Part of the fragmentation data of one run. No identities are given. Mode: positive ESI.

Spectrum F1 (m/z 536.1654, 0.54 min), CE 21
{76.9768, 15} {84.1078, 15} {155.8315, 17} {202.0774, 100} {203.0847, 21} {281.0525, 22} {299.0619, 31} {415.0384, 18} {490.7622, 17} {536.1638, 43}

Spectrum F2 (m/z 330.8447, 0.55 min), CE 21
{127.8768, 19} {128.9540, 16} {130.9046, 16} {202.0774, 100} {223.1413, 18} {228.9437, 17} {237.1895, 17} {239.0321, 17} {285.9579, 18} {330.8445, 78}

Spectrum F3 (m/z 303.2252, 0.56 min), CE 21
{62.0325, 14} {83.0849, 13} {102.1276, 51} {169.9367, 13} {202.0777, 100} {253.2865, 13}

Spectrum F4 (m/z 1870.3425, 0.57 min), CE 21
{220.4734, 84} {265.3924, 85} {300.1158, 85} {355.9611, 98} {682.8544, 94} {733.4429, 91} {915.8451, 82} {961.4093, 88} {1071.9587, 88} {1323.7389, 100}

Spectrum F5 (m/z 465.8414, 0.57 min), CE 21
{74.0964, 100} {311.2799, 68} {322.1382, 84} {333.2665, 88} {379.8900, 88} {396.0174, 80} {412.3207, 69} {454.1064, 73} {462.6720, 69}

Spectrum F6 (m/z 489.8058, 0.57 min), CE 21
{53.0535, 14} {127.9568, 10} {159.8819, 11} {168.0731, 11} {203.0855, 100} {375.3036, 11}

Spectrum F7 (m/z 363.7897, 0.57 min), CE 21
{70.3574, 78} {76.5773, 90} {97.9833, 87} {172.6718, 86} {226.8401, 100} {354.1547, 81}

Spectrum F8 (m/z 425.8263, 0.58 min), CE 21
{57.9775, 81} {81.9408, 86} {86.0422, 91} {96.0648, 88} {114.8890, 82} {119.1488, 91} {158.0258, 81} {168.7962, 100} {356.7164, 79} {358.9157, 83}

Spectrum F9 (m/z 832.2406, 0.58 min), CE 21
{91.8973, 5} {221.0851, 9} {239.0948, 11} {281.0514, 6} {299.0621, 14} {355.0703, 49} {359.0274, 8} {415.0389, 5} {429.0887, 10} {832.2401, 100}

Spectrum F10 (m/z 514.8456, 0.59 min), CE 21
{72.9316, 95} {88.9749, 89} {97.8766, 88} {117.1508, 87} {117.1592, 96} {231.2864, 99} {317.3012, 100} {436.1583, 87} {446.3568, 85} {448.8331, 85}

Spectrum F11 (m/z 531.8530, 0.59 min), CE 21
{61.6414, 77} {68.2027, 83} {70.6646, 82} {74.4311, 80} {81.2963, 100} {121.9320, 88} {180.3258, 83} {182.3091, 76} {189.9468, 87} {197.0639, 76}

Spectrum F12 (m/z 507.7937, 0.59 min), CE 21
{128.1188, 13} {130.9850, 12} {203.0852, 100} {324.7206, 13} {330.8445, 19} {496.1475, 12}

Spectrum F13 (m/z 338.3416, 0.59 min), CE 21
{64.9422, 8} {121.9015, 8} {136.0093, 8} {258.0284, 9} {338.3418, 100}

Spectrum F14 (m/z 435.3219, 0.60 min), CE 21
{97.9313, 74} {98.9843, 100} {133.8541, 71} {139.8850, 69} {176.9465, 73} {383.2118, 84}

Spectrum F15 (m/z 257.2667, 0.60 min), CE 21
{103.0757, 7} {178.1239, 8} {220.8011, 8} {231.7940, 8} {257.2673, 100}

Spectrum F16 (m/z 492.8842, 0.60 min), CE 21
{56.9031, 8} {60.9858, 9} {91.0378, 8} {102.1277, 100} {107.8562, 9} {158.9641, 13} {391.8972, 9}

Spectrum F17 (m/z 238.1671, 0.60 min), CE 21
{105.0226, 7} {107.1349, 6} {131.0855, 25} {132.0889, 24} {238.1671, 100}

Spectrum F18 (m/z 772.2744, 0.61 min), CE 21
{146.0999, 16} {203.0852, 100} {217.0957, 18} {221.0848, 18} {235.7914, 22} {289.3438, 17} {322.1249, 20} {562.6120, 19} {748.3596, 20} {772.2726, 58}

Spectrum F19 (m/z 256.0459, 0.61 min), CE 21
{68.0336, 7} {78.1060, 7} {157.8923, 7} {190.1211, 7} {194.0092, 50} {244.2908, 8} {256.0457, 100}

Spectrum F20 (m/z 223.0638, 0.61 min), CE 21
{149.0236, 25} {203.0855, 80} {223.0636, 100}

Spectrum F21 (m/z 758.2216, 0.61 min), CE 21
{167.0554, 6} {239.0952, 7} {281.0509, 13} {299.0617, 34} {355.0698, 14} {359.0287, 16} {415.0366, 13} {429.0884, 18} {503.1071, 9} {758.2216, 100}

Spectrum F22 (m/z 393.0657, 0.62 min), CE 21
{51.9905, 36} {71.0855, 40} {135.1536, 35} {142.8287, 36} {149.0232, 100} {150.0266, 39} {160.9857, 37} {197.0526, 37} {202.0897, 56}

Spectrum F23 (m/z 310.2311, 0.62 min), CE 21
{125.1072, 24} {168.0473, 17} {180.9631, 18} {207.1857, 44} {233.1094, 19} {310.2309, 100}

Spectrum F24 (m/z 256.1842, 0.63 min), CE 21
{60.0349, 2} {94.9417, 2} {194.0095, 14} {256.1841, 100}

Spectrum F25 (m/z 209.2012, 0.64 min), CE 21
{61.0123, 2} {89.0795, 2} {161.8718, 2} {209.2012, 100}

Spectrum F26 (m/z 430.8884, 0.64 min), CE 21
{98.9842, 44} {158.9641, 100} {313.2133, 26} {430.8872, 38}

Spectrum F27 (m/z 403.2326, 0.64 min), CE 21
{53.9405, 86} {57.9494, 96} {63.9888, 91} {105.8758, 81} {119.1208, 81} {136.1381, 100} {161.1305, 94} {237.1528, 81} {249.9376, 86} {312.6889, 85}

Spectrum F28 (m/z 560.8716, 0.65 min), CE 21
{65.1053, 13} {66.7604, 13} {173.0811, 17} {203.0849, 100} {333.1472, 15}

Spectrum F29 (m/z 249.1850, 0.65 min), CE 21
{60.9975, 15} {158.9641, 16} {203.0856, 86} {246.0477, 15} {249.1843, 100}

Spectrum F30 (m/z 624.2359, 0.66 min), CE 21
{157.9492, 31} {221.0855, 33} {239.0937, 52} {243.1032, 38} {295.1028, 51} {299.1662, 30} {304.9092, 32} {467.9931, 32} {535.5202, 32} {624.2347, 100}

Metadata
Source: Homo sapiens; human cytomegalovirus
MS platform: Thermo Orbitrap Exploris 240
Preparation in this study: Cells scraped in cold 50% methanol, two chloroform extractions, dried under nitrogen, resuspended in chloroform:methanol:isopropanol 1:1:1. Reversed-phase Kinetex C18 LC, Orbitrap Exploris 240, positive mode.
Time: 72 hours post infection
Strain: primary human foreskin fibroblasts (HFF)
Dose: 100 ug/mL
Method: positive mode, reversed phase C18
Material: cultured primary fibroblast cells
Treatment: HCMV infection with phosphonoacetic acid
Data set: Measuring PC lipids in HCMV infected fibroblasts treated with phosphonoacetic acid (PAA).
